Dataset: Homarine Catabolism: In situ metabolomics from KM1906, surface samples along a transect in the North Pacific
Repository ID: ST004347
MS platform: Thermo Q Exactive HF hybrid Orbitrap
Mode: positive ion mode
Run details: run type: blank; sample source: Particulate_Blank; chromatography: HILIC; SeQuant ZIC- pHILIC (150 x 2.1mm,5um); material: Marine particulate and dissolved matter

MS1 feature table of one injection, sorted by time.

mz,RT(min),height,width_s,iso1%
207.159,1.67,2.8e4,8,-
94.546,1.69,8.0e4,10,-
113.060,1.69,5.8e4,10,-
101.060,1.69,3.5e4,13,-
148.097,1.69,2.6e4,6,-
149.060,1.71,1.0e5,12,-
130.086,1.71,9.5e4,17,-
208.191,1.71,7.4e4,8,-
264.160,1.71,6.9e4,38,-
101.097,1.71,5.4e4,7,-
274.201,1.71,4.0e4,10,-
211.097,1.71,3.9e4,8,-
105.034,1.71,3.7e4,76,-
216.160,1.71,2.4e4,17,-
220.133,1.72,8.1e4,107,24
251.185,1.72,7.1e4,8,-
94.546,1.72,6.5e4,3,-
226.217,1.72,2.9e4,15,-
64.017,1.74,2.6e4,79,-
307.097,1.75,3.5e4,13,-
145.986,1.75,3.3e4,49,-
243.207,1.75,3.1e4,85,-
290.196,1.75,3.1e4,13,-
384.146,1.75,2.7e4,28,-
99.092,1.75,2.6e4,7,-
73.065,1.77,7.1e4,15,-
149.117,1.77,6.0e4,9,-
169.122,1.77,3.5e4,54,-
177.127,1.79,4.7e4,11,-
476.306,1.79,4.3e4,16,-
194.154,1.80,7.5e4,11,-
302.306,1.80,2.5e4,39,-
109.102,1.82,7.4e4,27,-
197.173,1.82,4.9e4,11,-
121.101,1.82,3.0e4,36,-
304.212,1.82,2.9e4,22,-
139.112,1.82,2.6e4,50,-
179.064,1.82,2.6e4,16,-
136.076,1.82,2.4e4,16,-
371.228,1.83,8.0e4,9,-
123.117,1.83,3.2e4,36,-
260.186,1.83,3.2e4,23,-
286.157,1.83,2.8e4,13,-
186.149,1.83,2.8e4,16,-
217.191,1.83,2.6e4,8,-
210.170,1.85,4.2e4,6,-
117.091,1.85,3.9e4,10,-
208.170,1.85,3.9e4,49,-
152.128,1.85,3.0e4,5,-
115.076,1.85,2.7e4,65,-
218.175,1.86,3.4e4,9,-
288.113,1.86,3.2e4,13,-
465.377,1.86,2.8e4,18,-
286.117,1.88,7.8e4,30,-
262.144,1.88,5.1e4,27,-
134.090,1.88,4.0e4,10,-
73.533,1.88,3.7e4,5,-
208.118,1.88,3.5e4,6,-
93.045,1.88,3.0e4,107,-
141.091,1.88,2.8e4,37,-
437.346,1.88,2.7e4,24,-
427.141,1.88,2.7e4,8,-
157.122,1.88,2.4e4,10,-
347.243,1.89,4.1e4,10,-
180.175,1.89,3.4e4,16,-
310.045,1.89,3.0e4,85,-
245.159,1.91,6.0e4,20,-
95.050,1.91,3.5e4,9,-
255.075,1.91,2.9e4,77,-
233.915,1.91,2.8e4,54,-
482.405,1.91,2.5e4,12,-
176.128,1.93,6.6e4,8,-
128.107,1.94,3.8e4,19,-
335.978,1.94,2.9e4,10,-
143.107,1.96,8.1e4,7,-
193.128,1.96,7.1e4,8,-
148.106,1.96,6.8e4,10,-
185.117,1.96,4.0e4,21,-
179.128,1.96,3.7e4,6,-
197.123,1.96,3.5e4,6,-
110.060,1.96,3.0e4,17,-
112.087,1.96,2.8e4,16,-
276.181,1.96,2.8e4,10,-
253.148,1.96,2.8e4,19,-
328.233,1.96,2.8e4,10,-
147.100,1.96,2.7e4,11,-
125.096,1.97,4.8e4,17,-
371.327,1.97,3.9e4,40,-
336.142,1.97,3.7e4,11,-
130.065,1.97,2.7e4,23,-
162.091,1.97,2.5e4,23,-
275.233,1.99,4.2e4,10,-
192.160,1.99,3.5e4,10,-
213.113,1.99,3.0e4,26,-
200.968,1.99,2.8e4,17,-
474.894,1.99,2.5e4,23,-
230.175,2.00,7.9e4,10,-
167.107,2.00,7.4e4,15,-
359.966,2.00,2.7e4,18,-
154.123,2.00,2.6e4,171,-
